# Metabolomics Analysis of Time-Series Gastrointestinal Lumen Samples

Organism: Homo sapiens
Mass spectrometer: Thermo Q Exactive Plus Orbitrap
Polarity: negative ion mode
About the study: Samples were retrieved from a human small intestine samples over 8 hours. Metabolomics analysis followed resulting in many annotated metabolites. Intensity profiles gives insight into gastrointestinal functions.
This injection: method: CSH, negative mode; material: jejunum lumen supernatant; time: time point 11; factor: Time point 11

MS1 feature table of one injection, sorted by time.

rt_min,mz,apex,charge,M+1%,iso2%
3.27,288.9075,3.2e5,-,-,-
3.27,212.9262,3.2e5,-,-,-
3.27,212.0991,2.1e5,-,-,-
3.27,211.2259,1.9e5,-,-,-
3.28,507.3707,1.4e5,-,-,-
3.28,345.2785,2.7e5,-,-,-
3.28,483.2434,2.3e5,-,-,-
3.28,641.5526,1.7e5,1,60,-
3.29,405.2662,6.2e5,1,23,47
3.29,449.2475,1.6e5,-,-,-
3.29,227.2005,1.1e5,-,-,-
3.30,212.0516,2.1e5,-,-,-
3.30,470.2667,1.2e5,-,-,-
3.30,213.0178,1.1e5,-,-,-
3.31,712.5494,6.2e5,1,53,-
3.31,211.0660,9.3e4,-,-,-
3.32,212.0199,9.8e5,1,13,-
3.32,418.9115,1.3e5,-,-,-
3.33,760.5170,7.4e5,1,54,14
3.33,212.0479,1.8e5,-,-,-
3.33,446.2221,1.1e5,-,-,-
3.33,268.9003,1.5e5,-,-,-
3.34,292.8902,2.8e5,-,-,-
3.34,336.9628,9.8e4,-,-,-
3.34,126.9996,6.5e5,-,-,-
3.34,215.0032,4.4e5,-,-,-
3.35,447.2168,1.8e5,-,-,-
3.35,284.9893,1.0e5,-,-,-
3.36,232.9781,2.8e5,-,-,-
3.36,254.9598,2.4e5,-,-,-
3.36,413.3622,2.3e5,-,-,-
3.36,462.7575,2.1e5,-,-,-
3.36,220.0189,2.0e5,-,-,-
3.36,462.2555,2.0e5,-,-,-
3.36,925.5198,1.7e5,-,-,-
3.36,818.4934,1.4e5,-,-,-
3.36,213.0181,1.3e5,-,-,-
3.36,441.2788,1.1e5,-,-,-
3.36,262.0199,2.3e5,-,-,-
3.36,409.2432,1.7e5,-,-,-
3.36,297.1518,1.0e5,-,-,-
3.36,276.9418,1.0e5,-,-,-
3.36,136.9351,9.6e4,-,-,-
3.37,212.0512,2.3e5,-,-,-
3.37,492.3603,1.1e5,-,-,-
3.38,208.9334,9.9e5,-,-,-
3.38,137.0258,2.9e5,-,-,-
3.38,393.2826,2.3e5,-,-,-
3.38,394.2615,2.0e5,-,-,-
3.38,761.5200,2.2e5,-,-,-
3.38,246.9800,1.2e5,-,-,-
3.38,382.9137,1.0e5,-,-,-
3.38,373.0086,9.6e4,-,-,-
3.39,297.2788,2.0e5,-,-,-
3.39,175.9516,1.2e5,-,-,-
3.39,364.8880,1.0e5,-,-,-
3.40,212.9263,3.2e5,-,-,-
3.40,314.9265,2.7e5,-,-,-
3.40,155.9453,2.5e5,-,-,-
3.40,211.2252,2.4e5,-,-,-
3.40,137.0259,2.4e5,-,-,-
3.40,336.9085,1.1e5,-,-,-
3.40,135.0342,2.3e5,-,-,-
3.41,118.9679,1.2e5,-,-,-
3.42,595.3755,3.3e5,1,43,17
3.42,619.4199,1.4e5,-,-,-
3.42,212.0452,1.2e5,-,-,-
3.42,156.9417,2.9e5,-,-,-
3.42,212.0514,2.9e5,-,-,-
3.42,404.8956,1.1e5,-,-,-
3.42,335.2945,9.8e4,-,-,-
3.43,766.4761,2.1e5,-,-,-
3.44,297.9963,1.3e5,-,-,-
3.44,409.3669,1.1e5,-,-,-
3.45,710.5343,3.5e5,1,46,-
3.45,118.0282,1.6e5,-,-,-
3.46,736.5179,6.9e5,1,51,-
3.46,311.2944,1.7e5,-,-,-
3.46,370.8670,1.4e5,-,-,-
3.46,156.9794,9.6e4,-,-,-
3.46,139.0053,3.7e5,-,-,-
3.46,292.9447,1.5e5,-,-,-
3.46,268.9002,1.2e5,-,-,-
3.46,482.3314,1.2e5,-,-,-
3.46,767.4844,1.2e5,-,-,-
3.46,508.3475,9.7e4,-,-,-
3.47,686.4744,1.1e5,-,-,-
3.48,365.2657,1.5e5,-,-,-
3.48,305.0219,1.4e5,-,-,-
3.48,381.0078,9.9e4,-,-,-
3.48,492.3600,1.6e5,-,-,-
3.48,358.9448,1.3e5,-,-,-
3.48,496.8885,1.1e5,-,-,-
3.48,450.3133,1.1e5,-,-,-
3.48,417.3353,9.7e4,-,-,-
3.49,126.9996,7.1e5,-,-,-
3.49,269.2476,1.7e5,-,-,-
3.49,414.8857,1.2e5,-,-,-
3.49,300.9108,1.0e5,-,-,-
3.50,212.0515,1.7e5,-,-,-
3.50,507.3733,1.5e5,-,-,-
3.50,792.4916,1.3e5,-,-,-
3.50,445.3520,1.5e5,-,-,-
3.51,212.0475,1.9e5,-,-,-
3.52,116.9708,1.9e5,-,-,-
3.52,396.9290,1.7e5,-,-,-
3.52,686.5341,3.9e5,1,46,-
3.52,268.9001,1.3e5,-,-,-
3.52,291.0064,1.1e5,-,-,-
3.53,344.9291,1.1e5,-,-,-
3.54,736.5175,4.9e5,1,42,-
3.54,234.9196,3.3e5,-,-,-
3.54,374.8932,1.4e5,-,-,-
3.54,694.4643,3.3e5,1,42,-
3.54,358.3102,1.3e5,-,-,-
3.55,789.5140,2.3e5,1,55,-
3.55,114.9346,9.9e4,-,-,-
3.56,431.3359,5.1e5,-,-,-
3.56,135.0342,2.1e5,-,-,-
3.56,211.2262,2.0e5,-,-,-
3.56,407.2920,1.9e5,-,-,-
3.56,409.2891,1.6e5,-,-,-
3.56,395.2740,1.1e5,-,-,-
3.57,427.3775,5.2e5,1,31,-
3.57,230.0476,1.2e5,-,-,-
3.57,397.3305,4.3e5,1,26,-
3.57,184.6315,2.5e5,-,-,-
3.57,344.1337,1.5e5,-,-,-
3.57,184.8820,1.1e5,-,-,-
3.58,184.6263,5.0e5,-,-,-
3.58,449.3107,4.9e5,-,-,-
3.58,184.8772,2.1e5,-,-,-
3.58,738.1427,1.7e5,-,-,-
3.58,842.4902,1.3e5,-,-,-
3.59,820.5089,9.4e5,1,50,15
3.59,437.3617,8.0e5,1,22,-
3.59,293.1745,4.1e5,-,-,-
3.59,902.5118,2.5e5,-,-,-
3.59,171.1375,2.2e5,-,-,-
3.59,806.4927,1.8e5,-,-,-
3.59,213.0216,1.4e5,-,-,-
3.60,507.3724,2.0e5,-,-,-
3.60,648.3686,1.6e5,-,-,-
3.60,405.3025,1.4e5,-,-,-
3.60,420.3213,1.2e5,-,-,-
3.60,760.4878,1.2e5,-,-,-
3.60,686.5344,5.7e5,1,42,-
3.60,536.3699,2.0e5,-,-,-
3.60,394.2613,1.8e5,-,-,-
3.63,439.2818,4.4e5,1,32,-
3.63,212.0924,4.3e5,-,-,-
3.63,557.4554,3.9e5,1,35,-
3.63,483.3257,3.1e5,1,44,-
3.63,325.1828,2.7e5,-,-,-
3.63,482.3312,2.3e5,-,-,-
3.63,555.4396,1.8e5,1,37,-
3.63,213.1353,1.7e5,-,-,-
3.63,148.1115,1.5e5,-,-,-
3.63,606.3215,1.4e5,-,-,-
3.63,450.3127,1.4e5,-,-,-
3.63,212.1068,1.3e5,-,-,-
3.63,373.3127,1.3e5,-,-,-
3.63,903.5138,1.1e5,-,-,-
3.63,559.3058,1.0e5,-,-,-
3.63,212.0203,7.7e5,-,-,-
3.63,139.0054,6.5e5,-,-,-
3.63,220.0188,1.9e5,-,-,-
3.63,116.9268,1.9e5,-,-,-
3.63,212.0993,1.7e5,-,-,-
3.63,434.3367,1.4e5,-,-,-
3.63,334.1052,1.3e5,-,-,-
3.64,445.2196,3.2e5,-,-,-
3.65,339.3254,4.8e5,1,22,-
3.65,135.0341,2.3e5,-,-,-
3.65,583.3745,1.7e5,-,-,-
3.65,655.4192,1.4e5,-,-,-
3.65,129.0905,9.5e4,-,-,-
3.66,812.5176,3.5e5,1,47,-
3.66,397.3671,2.6e5,-,-,-
3.66,700.4896,2.5e5,-,-,-
3.67,619.4192,2.8e5,1,49,-
3.67,573.4137,2.2e5,-,-,-
3.67,726.5059,1.5e5,-,-,-
3.67,636.4092,1.4e5,-,-,-
3.67,607.4191,1.3e5,-,-,-
3.68,233.9228,2.1e5,-,-,-
3.68,212.0481,1.6e5,-,-,-
3.68,618.4749,1.1e5,-,-,-
3.69,404.8954,9.2e4,-,-,-
3.69,276.9417,1.3e5,-,-,-
3.69,215.0810,1.1e5,-,-,-
3.69,383.2707,1.1e5,-,-,-
3.70,769.5002,7.2e5,1,39,8
3.71,155.9453,2.1e5,-,-,-
3.71,199.1692,1.6e5,-,-,-
3.72,744.5223,9.0e5,1,52,19
3.72,288.9076,2.9e5,-,-,-
3.72,344.9293,1.0e5,-,-,-
3.72,212.0204,8.8e5,1,10,-
3.72,126.9996,7.1e5,-,-,-
3.72,305.0220,1.7e5,-,-,-
3.72,447.3468,1.0e5,-,-,-
3.73,796.5229,1.7e5,-,-,-
3.73,197.0472,1.4e5,-,-,-
3.73,373.0088,1.0e5,-,-,-
3.73,246.9799,1.0e5,-,-,-
3.74,396.3466,1.3e5,-,-,-
3.74,284.9892,9.9e4,-,-,-
3.75,409.2874,4.7e5,1,26,25
3.75,135.0342,2.5e5,-,-,-
3.75,393.2828,2.4e5,-,-,-
3.75,459.3251,2.1e5,-,-,-
3.75,631.4920,1.8e5,-,-,-
3.75,116.9708,1.6e5,-,-,-
3.75,396.9290,1.5e5,-,-,-
3.75,358.9446,1.2e5,-,-,-
3.75,418.9115,1.1e5,-,-,-
3.75,165.0391,1.0e5,-,-,-
3.75,215.0810,9.5e4,-,-,-
3.75,135.0340,2.2e5,-,-,-
3.75,292.9447,1.4e5,-,-,-
3.75,414.8856,1.2e5,-,-,-
3.76,369.2522,1.8e5,-,-,-
3.76,212.0481,1.6e5,-,-,-
3.76,370.8671,1.0e5,-,-,-
3.76,364.8876,9.5e4,-,-,-
3.77,393.2970,7.6e5,1,25,-
3.77,142.9773,1.1e5,-,-,-
3.78,407.2818,7.6e5,1,25,51
3.78,485.2590,3.3e5,1,12,-
3.78,765.5137,3.2e5,1,51,-
3.78,379.2813,1.8e5,-,-,-
3.79,445.3523,2.2e5,-,-,-
3.79,297.9964,1.6e5,-,-,-
3.79,268.9002,1.6e5,-,-,-
3.79,287.9103,1.0e5,-,-,-
3.80,234.9195,3.1e5,-,-,-
3.80,265.1467,1.2e5,-,-,-
3.80,332.2692,1.2e5,-,-,-
3.80,209.9332,1.0e5,-,-,-
3.81,139.0053,5.2e5,-,-,-
3.81,137.0258,2.1e5,-,-,-
3.81,175.9516,1.2e5,-,-,-
3.81,873.5323,1.1e5,-,-,-
3.81,176.9478,3.9e5,-,-,-
3.81,292.8902,2.3e5,-,-,-
3.81,262.0199,2.1e5,-,-,-
3.81,118.0281,1.7e5,-,-,-
3.81,508.3473,1.5e5,-,-,-
3.81,633.5071,1.0e5,-,-,-
3.82,220.0188,1.8e5,-,-,-
3.83,624.4094,2.1e5,-,-,-
3.83,648.3688,1.8e5,-,-,-
3.83,764.5483,1.8e5,-,-,-
3.83,561.4136,1.6e5,-,-,-
3.84,507.3723,1.6e5,-,-,-
3.84,316.1029,1.3e5,-,-,-
3.84,607.4196,6.8e5,1,39,-
3.84,293.1746,5.4e5,1,28,-
3.84,797.5129,3.6e5,-,-,-
3.84,782.4951,1.0e5,-,-,-
3.85,557.4556,3.5e5,1,38,-
3.85,178.6313,1.5e5,-,-,-
3.85,298.1289,1.4e5,-,-,-
3.85,714.1515,1.4e5,-,-,-
3.86,212.0583,9.3e5,-,-,-
3.86,449.3106,6.3e5,1,31,-
3.86,178.6264,3.6e5,-,-,-
3.86,822.5245,2.9e5,-,-,-
3.86,878.5127,2.0e5,-,-,-
3.86,185.1304,1.8e5,-,-,-
3.86,178.8774,1.8e5,-,-,-
3.86,344.1343,1.6e5,-,-,-
3.87,491.3575,7.0e5,1,33,-
3.87,417.3358,3.0e5,-,-,-
3.87,135.0343,1.8e5,-,-,-
3.87,465.3250,1.5e5,-,-,-
3.88,139.0053,4.4e5,-,-,-
3.88,116.9269,1.5e5,-,-,-
3.88,211.2259,2.9e5,-,-,-
3.88,213.0198,1.6e5,-,-,-
3.89,633.4350,7.3e5,1,37,-
3.89,288.9075,2.8e5,-,-,-
3.89,230.0478,1.0e5,-,-,-
3.90,559.4708,2.7e5,1,50,-
3.90,619.4199,1.1e5,-,-,-
3.91,286.9108,5.5e5,-,-,-
3.91,233.9229,1.9e5,-,-,-
3.91,121.0278,1.2e5,-,-,-
3.91,209.9332,1.2e5,-,-,-
3.92,411.3828,3.3e5,1,36,-
3.92,156.9417,2.3e5,-,-,-
3.92,393.2945,2.2e5,-,-,-
3.92,823.5277,1.7e5,-,-,-
3.92,447.2164,1.4e5,-,-,-
3.92,441.2789,1.3e5,-,-,-
3.93,234.9196,3.3e5,-,-,-
3.93,764.5490,1.3e5,-,-,-
3.94,212.9262,3.0e5,-,-,-
3.94,292.8903,2.7e5,-,-,-
3.94,137.0258,2.2e5,-,-,-
3.94,714.5647,1.9e5,-,-,-
3.94,114.9346,1.0e5,-,-,-
3.94,414.8857,1.5e5,-,-,-
3.94,364.8877,1.0e5,-,-,-
3.94,287.9101,9.8e4,-,-,-
3.95,268.9003,1.1e5,-,-,-
3.95,246.9799,9.7e4,-,-,-
3.96,116.9708,1.5e5,-,-,-
3.96,702.5054,1.1e5,-,-,-
3.97,796.5224,3.4e5,1,55,-
3.97,913.5808,4.1e5,1,56,-
3.97,747.5072,1.6e5,-,-,-
3.97,297.9964,1.5e5,-,-,-
4.00,915.5957,6.9e5,1,64,23
4.00,951.5733,6.5e5,1,57,48
4.00,771.5169,3.4e5,1,47,-
4.00,214.0647,1.4e5,-,-,-
4.00,335.0761,1.2e5,-,-,-
4.00,766.5375,1.0e5,-,-,-
4.01,720.5223,4.9e5,1,55,-
4.01,137.0257,1.7e5,-,-,-
4.01,159.9740,1.7e5,-,-,-
4.02,623.4492,6.7e5,1,34,-
4.02,609.4352,1.5e5,-,-,-
4.02,827.5039,1.1e5,-,-,-
4.03,140.9997,8.4e5,1,7,-
4.03,213.1353,1.8e5,-,-,-
4.03,115.9190,1.0e5,-,-,-
4.04,615.4101,4.0e5,-,-,-
4.04,442.3960,2.0e5,-,-,-
4.04,465.3932,1.8e5,-,-,-
4.04,148.1115,1.7e5,-,-,-
4.04,156.9958,1.2e5,-,-,-
4.04,638.4251,5.9e5,-,-,-
4.04,465.3243,1.8e5,-,-,-
4.04,316.1026,1.3e5,-,-,-
4.05,618.4350,2.3e5,1,58,-
4.05,344.1342,2.1e5,-,-,-
4.05,171.1374,1.9e5,-,-,-
4.05,403.3051,1.7e5,-,-,-
4.05,298.1288,1.6e5,-,-,-
4.05,215.0809,1.2e5,-,-,-
4.06,767.5294,8.9e5,1,56,16
4.06,649.4297,1.9e5,-,-,-
4.06,849.5320,1.4e5,-,-,-
4.06,158.8627,1.3e5,-,-,-
4.06,212.0206,7.6e5,-,-,-
4.06,449.3106,7.3e5,1,32,-
4.06,419.3182,3.5e5,-,-,-
4.06,386.3414,3.4e5,-,-,-
4.06,378.2745,2.9e5,-,-,-
4.06,440.2840,1.6e5,-,-,-
4.06,230.0477,1.5e5,-,-,-
4.06,146.0231,1.1e5,-,-,-
4.07,491.3575,9.6e5,1,36,-
4.07,139.0053,5.5e5,-,-,-
4.07,507.3721,2.4e5,-,-,-
4.07,394.2613,1.8e5,-,-,-
4.07,299.0048,1.8e5,-,-,-
4.07,152.8516,1.4e5,-,-,-
4.07,508.3471,1.4e5,-,-,-
4.07,418.9112,1.3e5,-,-,-
4.07,284.9893,1.1e5,-,-,-
4.08,575.4299,4.8e5,1,37,-
4.08,639.4287,3.3e5,-,-,-
4.08,311.1676,2.6e5,-,-,-
4.08,728.5210,2.3e5,-,-,-
4.08,305.0219,2.2e5,-,-,-
4.10,690.5057,9.1e5,1,45,-
4.10,486.8982,1.1e5,-,-,-
4.10,157.0853,1.2e5,-,-,-
4.11,287.9105,1.1e5,-,-,-
4.12,212.0549,4.4e5,-,-,-
4.12,833.5171,3.2e5,1,47,-
4.12,297.9965,1.6e5,-,-,-
4.12,268.9004,1.2e5,-,-,-
4.13,793.5453,4.2e5,1,56,-
4.13,211.2264,2.6e5,-,-,-
4.13,351.3256,2.5e5,-,-,-
4.13,335.0764,1.1e5,-,-,-
4.13,212.9263,3.1e5,-,-,-
4.13,310.9010,2.2e5,-,-,-
4.14,212.0482,2.3e5,-,-,-
4.14,212.1024,1.4e5,-,-,-
4.15,374.8932,1.2e5,-,-,-
4.15,440.9471,9.7e4,-,-,-
4.16,233.9229,2.0e5,-,-,-
4.19,696.5553,3.2e5,1,52,-
4.19,798.5251,2.1e5,1,49,-
4.19,215.0810,1.0e5,-,-,-
4.20,214.0645,1.1e5,-,-,-
4.20,767.5297,5.3e5,1,54,-
4.20,288.9076,3.4e5,-,-,-
4.20,867.9605,2.0e5,-,-,-
4.20,559.4706,1.1e5,-,-,-
4.22,828.5602,4.3e5,1,58,-
4.23,126.9996,7.7e5,-,-,-
4.23,211.2244,1.3e5,-,-,-
4.23,212.0212,6.0e5,-,-,-
